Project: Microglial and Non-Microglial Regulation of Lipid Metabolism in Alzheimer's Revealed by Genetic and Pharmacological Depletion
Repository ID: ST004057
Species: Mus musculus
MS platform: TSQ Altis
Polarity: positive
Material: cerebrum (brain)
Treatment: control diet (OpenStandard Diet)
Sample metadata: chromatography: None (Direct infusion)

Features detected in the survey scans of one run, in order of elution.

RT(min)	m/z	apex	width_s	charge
0.08	960.2	1.9e5	13	-
0.10	845.1	1.6e5	6	-
0.13	917.1	2.1e5	8	-
0.15	979.3	2.0e5	4	-
0.20	552.7	2.0e5	7	-
0.23	983.4	2.1e5	6	-
0.32	642.7	1.8e5	8	-
0.43	985.6	2.1e5	10	-
0.45	965.0	1.8e5	9	-
0.48	889.2	1.8e5	13	-
0.50	977.2	1.9e5	15	-
0.53	936.2	2.0e5	6	-
0.55	684.3	1.7e5	5	-
0.57	890.2	1.3e5	5	-
0.60	906.1	2.0e5	15	-
0.62	973.4	2.0e5	13	-
0.70	966.5	1.9e5	13	-
0.72	959.3	1.9e5	5	-
0.72	876.0	1.9e5	8	-
0.73	728.3	2.0e5	6	-
0.73	564.4	2.0e5	29	-
0.75	933.0	2.1e5	16	-
0.75	975.4	2.1e5	13	-
0.75	923.2	1.9e5	14	-
0.77	640.2	2.1e5	9	-
0.77	667.9	1.7e5	15	-
0.80	536.6	1.9e5	20	-
0.82	664.6	2.1e5	268	-
0.82	977.1	2.0e5	12	-
0.89	727.0	1.8e5	8	-
0.95	965.2	2.1e5	247	-
0.97	959.4	2.1e5	259	-
0.97	926.3	2.0e5	254	-
0.97	990.1	2.0e5	248	-
0.97	570.1	1.5e5	5	-
0.99	656.9	1.4e5	247	-
1.00	934.9	2.1e5	255	-
5.02	967.4	2.1e5	244	-
5.04	665.8	1.9e5	255	-
5.06	952.2	1.6e5	248	-
